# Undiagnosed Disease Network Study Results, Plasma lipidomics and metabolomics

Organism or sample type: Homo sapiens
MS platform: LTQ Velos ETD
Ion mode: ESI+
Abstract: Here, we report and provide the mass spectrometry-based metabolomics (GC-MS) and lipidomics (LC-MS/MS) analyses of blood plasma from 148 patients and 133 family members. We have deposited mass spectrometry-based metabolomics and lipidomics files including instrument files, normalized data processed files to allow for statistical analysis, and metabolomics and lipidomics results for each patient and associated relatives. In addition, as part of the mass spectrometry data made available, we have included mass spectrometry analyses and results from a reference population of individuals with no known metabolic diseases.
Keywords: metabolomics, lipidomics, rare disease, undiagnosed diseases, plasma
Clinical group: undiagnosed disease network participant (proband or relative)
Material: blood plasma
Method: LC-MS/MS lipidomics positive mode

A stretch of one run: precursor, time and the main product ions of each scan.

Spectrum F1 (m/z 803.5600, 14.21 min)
"184.0729","82"
"219.1743","999"
"220.1778","744"
"221.1811","169"

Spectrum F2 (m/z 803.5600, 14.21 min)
"203.0860","79"
"204.0453","44"
"219.0812","999"
"220.0882","756"
"221.0847","162"
"561.1687","31"
"729.5477","45"
"730.4343","89"
"784.5022","40"
"785.7708","115"
"786.4268","246"

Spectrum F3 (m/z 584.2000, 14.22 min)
"237.0795","999"
"238.0800","313"
"239.0760","540"
"311.0980","52"
"313.0959","63"

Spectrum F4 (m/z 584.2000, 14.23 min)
"237.0633","227"
"238.0906","94"
"239.0513","133"
"313.1414","33"
"373.1495","43"
"534.2205","122"
"535.1140","999"

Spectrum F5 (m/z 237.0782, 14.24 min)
"104.1134","800"
"107.1234","66"
"109.0741","122"
"132.9874","71"
"139.1155","96"
"149.0970","38"
"161.0399","54"
"172.1020","262"
"177.1713","270"
"179.1929","160"
"180.2159","54"
"194.1068","64"
"201.0525","35"
"207.0590","119"
"218.2006","635"
"219.1249","999"

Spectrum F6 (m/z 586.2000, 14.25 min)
"237.0797","677"
"238.0803","410"
"239.0764","999"
"240.0772","222"
"241.0727","158"
"313.0959","80"
"314.0956","35"

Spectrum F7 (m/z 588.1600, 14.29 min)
"238.1304","50"
"239.0876","202"
"240.0634","100"
"241.1404","88"
"375.0596","33"
"537.0607","53"
"538.1953","156"
"539.1187","999"
"569.6364","39"

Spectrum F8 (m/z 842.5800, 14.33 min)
"251.2357","122"
"302.9445","162"
"680.7037","184"
"722.8929","147"
"754.4129","147"
"757.3089","999"
"758.6282","128"
"779.0318","131"
"782.2223","466"
"783.3876","761"
"784.6518","165"
"786.3570","129"
"799.3170","147"
"806.4131","210"
"815.6773","123"
"824.4821","703"
"825.4694","260"
"829.1647","156"

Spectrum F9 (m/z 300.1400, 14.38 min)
"128.0246","90"
"147.1365","74"
"152.0930","329"
"165.0218","136"
"194.1006","107"
"196.1499","138"
"198.8533","523"
"210.1052","96"
"213.1809","85"
"227.8430","123"
"239.8932","417"
"245.1375","271"
"257.3065","179"
"258.1755","101"
"272.2825","108"
"276.7642","156"
"282.1558","544"
"283.1467","999"

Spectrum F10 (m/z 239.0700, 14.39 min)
"89.0885","105"
"104.0582","91"
"111.0275","76"
"133.0331","440"
"151.0150","113"
"155.0678","71"
"161.0942","83"
"163.2070","56"
"177.0812","232"
"179.0915","176"
"181.1082","456"
"193.1249","108"
"195.1923","101"
"197.2195","55"
"203.1911","130"
"211.0888","157"
"216.1830","59"
"221.1438","999"

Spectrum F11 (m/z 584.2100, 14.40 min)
"237.0795","999"
"238.0802","296"
"239.0759","533"
"311.0985","54"
"313.0959","62"

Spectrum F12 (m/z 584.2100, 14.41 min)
"237.0715","176"
"238.0327","69"
"239.0311","124"
"373.0526","53"
"535.0149","999"

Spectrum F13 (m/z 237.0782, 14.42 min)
"104.0306","652"
"105.1225","68"
"108.9488","56"
"113.0424","110"
"123.1058","163"
"146.9257","55"
"173.1070","270"
"175.1781","67"
"177.0825","328"
"179.1381","231"
"191.2154","51"
"193.1518","57"
"194.1469","51"
"201.1485","169"
"208.2049","48"
"209.1475","76"
"218.1003","57"
"219.1454","999"

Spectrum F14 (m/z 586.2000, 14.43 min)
"237.0795","688"
"238.0804","420"
"239.0760","999"
"240.0770","282"
"241.0718","179"
"313.0952","87"
"315.0912","38"

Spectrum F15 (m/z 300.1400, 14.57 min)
"90.0301","76"
"95.0979","58"
"112.0266","63"
"128.0777","203"
"165.1411","73"
"168.1511","70"
"170.1494","63"
"201.0993","219"
"215.1451","71"
"237.2094","201"
"240.2829","166"
"241.1107","211"
"242.1415","63"
"260.1542","55"
"265.2463","182"
"277.0597","69"
"282.3051","761"
"283.2177","999"

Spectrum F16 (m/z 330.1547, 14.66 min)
"145.1002","100"
"185.9624","153"
"207.0820","999"
"254.1046","39"
"254.9560","41"
"258.0649","77"
"267.1069","81"
"268.2929","266"
"269.3171","97"
"270.3181","69"
"272.1087","128"
"284.3450","60"
"288.9740","43"
"295.2187","41"
"298.3388","46"
"312.2873","271"
"313.1239","341"
"330.1507","197"

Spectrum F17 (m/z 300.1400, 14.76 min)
"88.0771","73"
"142.0608","59"
"146.9740","160"
"182.0204","82"
"209.1832","39"
"210.0341","108"
"215.1148","81"
"236.1231","66"
"239.9603","200"
"241.1008","131"
"241.9913","42"
"244.0979","140"
"254.2652","79"
"263.9673","292"
"265.0977","134"
"273.0667","94"
"282.1228","644"
"283.1231","999"

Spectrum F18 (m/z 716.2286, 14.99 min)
"147.0650","47"
"149.0450","108"
"221.0834","56"
"223.0642","127"
"225.0423","77"
"237.0795","818"
"266.9999","163"
"281.0516","293"
"285.0099","290"
"299.0623","255"
"311.0970","50"
"322.8498","38"
"341.0179","520"
"355.0703","999"
"359.0289","396"
"371.0999","64"
"429.0886","127"
"541.1553","40"

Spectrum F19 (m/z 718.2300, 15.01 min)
"149.0450","189"
"223.0643","185"
"237.0797","862"
"238.0811","231"
"239.0762","202"
"281.0499","235"
"283.0499","162"
"285.0097","239"
"299.0607","214"
"341.0163","336"
"342.0193","210"
"343.0161","400"
"355.0707","847"
"356.0705","503"
"357.0679","999"
"359.0284","277"
"361.0261","290"
"431.0864","186"

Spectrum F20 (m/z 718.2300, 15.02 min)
"296.9984","75"
"355.0931","117"
"356.0468","117"
"357.0131","129"
"371.0760","162"
"372.0856","83"
"373.1312","164"
"429.0092","443"
"430.0601","427"
"431.0441","972"
"445.0422","155"
"446.1242","135"
"447.0430","449"
"521.0573","70"
"652.9790","130"
"667.3762","89"
"668.9528","999"
"683.0397","532"

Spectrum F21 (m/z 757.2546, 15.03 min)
"184.0937","402"
"267.2677","221"
"336.2175","307"
"393.3723","300"
"409.0840","233"
"477.4637","359"
"616.5054","458"
"629.5894","433"
"631.2208","243"
"680.3658","286"
"691.3411","329"
"697.4644","607"
"698.4982","721"
"711.7150","395"
"737.4465","236"
"738.7185","554"
"739.5515","999"
"740.5278","443"

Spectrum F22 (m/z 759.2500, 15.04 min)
"184.0852","999"
"282.0915","357"
"307.2902","249"
"423.1126","329"
"449.1703","201"
"502.9888","369"
"504.0472","336"
"575.4745","351"
"589.3326","186"
"618.5070","199"
"685.4693","186"
"699.3356","744"
"700.2202","556"
"716.6870","174"
"722.6352","255"
"723.6801","164"
"740.7861","537"
"741.6677","720"

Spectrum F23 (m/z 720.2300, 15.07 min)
"357.1782","194"
"358.1429","148"
"359.1661","121"
"373.2658","128"
"375.2250","107"
"430.0811","302"
"431.1215","920"
"432.1216","392"
"433.0894","594"
"447.2455","290"
"448.2227","243"
"449.2415","232"
"465.4227","204"
"466.3729","187"
"654.9567","115"
"670.4958","350"
"671.1565","999"
"685.3062","575"

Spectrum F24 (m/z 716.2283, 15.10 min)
"149.0449","102"
"221.0847","56"
"223.0640","139"
"225.0429","87"
"237.0795","612"
"266.9989","140"
"281.0511","260"
"285.0095","214"
"299.0613","172"
"311.0963","36"
"341.0179","483"
"355.0701","999"
"359.0285","355"
"371.1031","51"
"429.0885","170"

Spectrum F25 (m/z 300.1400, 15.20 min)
"96.0855","179"
"140.0120","84"
"153.0995","176"
"169.1072","272"
"201.1690","115"
"210.1179","115"
"229.0935","86"
"236.0981","84"
"239.8362","216"
"241.0905","181"
"242.1097","107"
"253.7751","110"
"256.1651","278"
"258.1984","181"
"265.2263","199"
"268.2019","123"
"282.2114","831"
"283.1655","999"

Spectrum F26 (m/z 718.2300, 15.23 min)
"184.1418","160"
"282.0831","56"
"355.0259","122"
"356.1292","97"
"357.1125","226"
"371.0855","176"
"372.0387","75"
"373.1921","190"
"429.1250","416"
"430.0714","334"
"431.0428","999"
"445.0983","157"
"446.0712","145"
"447.1616","343"
"668.9881","721"
"683.1186","428"
"699.6496","105"
"700.5093","194"

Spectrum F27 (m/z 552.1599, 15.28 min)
"147.0656","99"
"149.0448","304"
"163.0603","42"
"167.0557","38"
"221.0845","103"
"239.0949","32"
"281.0513","999"
"299.0618","642"
"326.9658","66"
"341.0175","134"
"344.9763","89"
"359.0291","93"
"415.0370","518"
"503.1069","99"

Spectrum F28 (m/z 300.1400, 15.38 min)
"89.9807","131"
"157.0533","40"
"159.1915","57"
"168.2160","72"
"177.0310","58"
"195.0787","80"
"196.0731","37"
"212.1091","90"
"218.2231","96"
"225.2306","56"
"229.2389","79"
"240.1169","289"
"242.1338","184"
"254.1105","81"
"258.2648","42"
"266.2700","162"
"281.9399","634"
"283.1449","999"

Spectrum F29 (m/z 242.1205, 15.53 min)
"106.1379","108"
"122.9725","80"
"139.0160","78"
"156.1337","110"
"166.1629","114"
"168.1014","202"
"182.1468","612"
"183.1202","327"
"184.1516","188"
"194.1709","78"
"200.2381","168"
"201.0416","101"
"206.1885","218"
"208.2055","132"
"222.2445","98"
"223.1980","215"
"224.1359","999"
"225.1653","590"

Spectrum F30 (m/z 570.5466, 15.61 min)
"121.0211","38"
"123.0331","44"
"134.9352","98"
"137.1106","48"
"149.0153","60"
"153.0271","33"
"172.1625","38"
"207.1880","36"
"225.1270","398"
"254.2367","237"
"271.2442","73"
"272.2683","999"
"283.2562","36"
"328.3133","138"
"496.5729","122"
"513.1084","64"
"514.1888","252"
"553.4801","35"

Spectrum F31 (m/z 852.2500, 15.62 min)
"283.0191","999"
"570.5479","235"
"592.5293","52"

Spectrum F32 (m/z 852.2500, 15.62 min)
"281.0328","36"
"282.9927","999"
"355.0656","121"
"356.1606","48"
"357.0535","100"
"371.1660","36"
"373.1356","52"
"431.1434","46"
"445.1009","31"
"447.1445","36"
"505.1622","34"
"570.5518","385"
"592.5173","450"
"610.4159","113"
"816.3538","88"
"817.2076","272"

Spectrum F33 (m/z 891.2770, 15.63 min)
"282.8881","448"
"302.9070","503"
"545.0816","329"
"546.1550","147"
"592.3067","321"
"609.4911","962"
"619.2843","347"
"625.4604","173"
"631.4454","999"
"649.4099","322"
"666.2701","171"
"667.2781","127"
"745.4837","117"
"816.4589","488"
"817.3257","139"
"831.5494","223"
"872.4252","131"
"873.3643","211"

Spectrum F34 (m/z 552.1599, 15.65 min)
"147.0658","85"
"149.0450","306"
"163.0607","61"
"167.0557","35"
"221.0847","103"
"237.0797","68"
"239.0954","31"
"281.0515","999"
"299.0621","661"
"326.9665","52"
"341.0179","132"
"344.9773","71"
"355.0703","33"
"359.0290","78"
"415.0374","545"
"503.1081","176"

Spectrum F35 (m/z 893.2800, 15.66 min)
"265.9742","999"
"341.3469","103"
"599.1788","193"
"607.4915","965"
"610.5894","395"
"627.6275","608"
"628.5845","418"
"632.5034","668"
"633.5298","107"
"649.5854","437"
"650.4957","263"
"747.5845","298"
"748.5958","285"
"794.5856","262"
"795.6039","170"
"808.3664","97"
"818.4247","118"
"874.6190","138"

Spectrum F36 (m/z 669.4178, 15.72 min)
"115.0350","382"
"173.0741","360"
"250.1841","343"
"257.1247","394"
"387.0976","483"
"440.5386","360"
"443.1640","586"
"499.2381","999"
"555.3073","638"

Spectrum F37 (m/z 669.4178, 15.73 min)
"224.9273","121"
"323.2207","139"
"338.1815","165"
"355.1451","264"
"411.3268","192"
"430.2253","146"
"521.2875","165"
"553.8118","162"
"577.3624","174"
"609.2468","149"
"611.2542","753"
"612.0205","120"
"633.1590","262"
"634.1997","999"
"640.4819","119"
"650.6259","173"
"651.5695","584"
"660.3140","117"

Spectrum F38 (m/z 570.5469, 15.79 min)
"121.0901","72"
"123.1178","44"
"125.0595","35"
"134.9760","119"
"137.1461","59"
"149.0354","57"
"207.2122","53"
"225.1492","474"
"254.2541","193"
"271.3105","53"
"272.2639","999"
"328.3621","130"
"371.2834","78"
"496.4940","125"
"513.2073","40"
"514.2606","218"
"552.3943","77"
"553.3812","187"

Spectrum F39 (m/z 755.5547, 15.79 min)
"184.0735","999"
"185.0771","125"
"570.5480","263"

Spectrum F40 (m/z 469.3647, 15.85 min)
"239.2366","127"
"283.0809","171"
"284.2132","160"
"309.1866","117"
"329.2008","562"
"336.1908","200"
"337.3352","112"
"339.2342","244"
"381.2385","231"
"385.2207","140"
"409.3577","386"
"411.2477","344"
"423.3124","240"
"427.1119","119"
"451.3360","999"
"452.3778","748"
"460.7569","735"
"461.4123","230"

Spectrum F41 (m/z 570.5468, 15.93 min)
"120.9805","34"
"123.0512","38"
"135.0116","102"
"137.0618","45"
"149.0657","55"
"151.1251","41"
"158.1190","32"
"163.1321","34"
"172.0820","35"
"207.1141","43"
"225.1161","421"
"254.2287","193"
"271.2782","71"
"272.2580","999"
"328.2899","118"
"496.4518","104"

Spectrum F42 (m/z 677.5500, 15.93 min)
"184.0734","999"
"185.0770","282"
"186.0777","130"

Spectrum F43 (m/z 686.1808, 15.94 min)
"207.0325","64"
"223.0638","573"
"225.0430","178"
"266.9990","84"
"281.0513","552"
"285.0096","168"
"297.0826","62"
"299.0618","360"
"341.0175","123"
"355.0701","999"
"359.0289","93"
"371.1014","53"
"429.0887","175"

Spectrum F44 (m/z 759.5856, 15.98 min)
"184.1096","316"
"281.1362","383"
"282.0339","148"
"430.0649","154"
"431.0589","182"
"503.1390","243"
"504.0554","262"
"570.4514","197"
"574.4426","220"
"618.5274","193"
"629.4125","131"
"640.4773","167"
"697.7304","241"
"699.5367","397"
"700.4468","999"
"701.4564","541"
"741.5952","488"
"742.4928","359"

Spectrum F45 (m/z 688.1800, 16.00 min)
"184.0733","999"
"207.0321","75"
"223.0639","480"
"224.0641","163"
"225.0453","256"
"227.0399","91"
"281.0513","440"
"282.0519","168"
"283.0486","276"
"285.0098","166"
"287.0060","84"
"299.0617","274"
"300.0627","135"
"301.0599","200"
"343.0142","120"
"355.0694","491"
"356.0708","270"
"357.0672","494"

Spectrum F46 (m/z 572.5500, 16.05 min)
"123.0529","74"
"135.0270","120"
"136.0115","89"
"137.0585","79"
"149.0997","96"
"150.1069","56"
"158.1461","52"
"207.2282","57"
"225.1857","515"
"226.2019","396"
"254.2895","228"
"255.3084","213"
"272.2831","999"
"273.3039","993"
"274.2871","120"
"328.3433","123"
"329.3323","168"
"497.5396","225"

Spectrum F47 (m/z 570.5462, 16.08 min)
"123.0660","61"
"135.0439","93"
"137.1638","43"
"149.1187","44"
"151.1539","47"
"153.0679","41"
"158.1549","61"
"163.1724","35"
"165.1514","34"
"172.2020","43"
"207.1850","45"
"225.1302","457"
"254.2704","172"
"272.2883","999"
"328.3131","177"
"496.4645","148"
"514.4557","34"
"553.4772","35"

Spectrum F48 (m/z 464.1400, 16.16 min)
"137.0281","46"
"138.1670","36"
"147.0656","59"
"149.0448","197"
"151.0414","92"
"160.8021","36"
"223.0648","40"
"225.0472","47"
"326.9850","56"
"341.0214","146"
"342.0210","155"
"343.0157","999"
"359.0287","125"
"360.0284","134"
"361.0259","702"
"391.2221","40"
"405.0328","42"
"431.0867","408"

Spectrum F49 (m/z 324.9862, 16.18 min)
"107.0799","98"
"123.1421","166"
"124.9267","58"
"153.0919","61"
"155.0808","110"
"193.2350","113"
"195.1675","53"
"209.1465","57"
"237.2607","70"
"249.2090","100"
"264.2782","91"
"267.2593","529"
"269.2583","60"
"271.3004","67"
"279.1440","427"
"290.3250","60"
"306.3789","321"
"307.2762","999"

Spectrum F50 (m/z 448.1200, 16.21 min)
"147.0656","88"
"148.0647","42"
"149.0448","314"
"150.0439","127"
"151.0420","126"
"225.0452","40"
"226.0434","52"
"227.0403","45"
"327.9839","100"
"342.0182","231"
"343.0149","419"
"344.0154","999"
"360.0295","171"
"361.0262","292"
"362.0261","754"
"432.0865","40"

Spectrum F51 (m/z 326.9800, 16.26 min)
"310.9619","10"
"326.9846","999"

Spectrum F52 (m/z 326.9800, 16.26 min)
"109.1253","269"
"131.1731","270"
"137.0519","411"
"164.1931","407"
"177.1930","440"
"188.0743","537"
"197.0620","267"
"251.0340","999"
"253.2472","447"
"254.1852","655"
"268.2667","363"
"269.1087","385"
"271.2941","369"
"281.1685","280"
"291.2498","400"
"298.9372","346"
"309.2364","959"
"310.2777","553"

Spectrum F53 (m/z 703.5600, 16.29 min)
"184.0425","999"
"185.0340","295"
"186.0502","118"
"684.5786","41"
"685.5460","141"

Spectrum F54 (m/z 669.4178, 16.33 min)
"239.1088","31"
"269.0938","38"
"357.4268","40"
"383.2505","69"
"495.2664","79"
"501.3470","45"
"510.8423","62"
"541.3294","44"
"542.4274","78"
"544.4611","304"
"545.5184","83"
"593.3544","33"
"609.3156","113"
"611.2692","999"
"640.7448","66"
"651.3430","139"
"652.5661","36"
"660.5354","46"

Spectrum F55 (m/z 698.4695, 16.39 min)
"517.6322","38"
"518.4101","40"
"611.2699","999"
"638.4025","474"
"639.3955","549"
"680.5476","80"
"681.4431","94"

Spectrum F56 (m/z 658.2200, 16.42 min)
"163.0607","62"
"237.0797","999"
"238.0804","303"
"239.0763","409"
"311.0982","50"
"313.0960","44"

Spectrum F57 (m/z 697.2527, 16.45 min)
"262.2239","46"
"507.1209","40"
"516.3910","360"
"517.4163","468"
"518.5689","36"
"534.3917","112"
"535.5110","128"
"638.3776","999"
"639.5303","33"
"664.7790","34"
"679.4634","39"
"680.4041","55"

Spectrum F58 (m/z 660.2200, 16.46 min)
"163.0605","79"
"165.0570","32"
"237.0796","957"
"238.0802","513"
"239.0761","999"
"240.0771","229"
"241.0726","132"
"311.0995","40"
"312.0996","33"
"313.0957","87"

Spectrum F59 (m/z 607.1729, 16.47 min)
"147.0658","46"
"149.0450","181"
"163.0607","999"
"181.0712","199"
"207.0325","63"
"221.0846","88"
"225.0432","176"
"237.0797","589"
"241.0384","40"
"281.0514","305"
"297.0460","34"
"299.0620","196"
"311.0983","235"
"341.0179","59"
"355.0698","35"
"359.0287","43"
"385.1165","42"
"415.0372","34"

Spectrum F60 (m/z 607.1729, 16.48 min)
"132.9232","68"
"148.9301","58"
"162.9429","772"
"180.9160","58"
"206.9872","43"
"236.9935","999"
"280.9555","67"
"310.9995","802"
"355.0338","36"
"384.9792","736"
"428.9981","45"
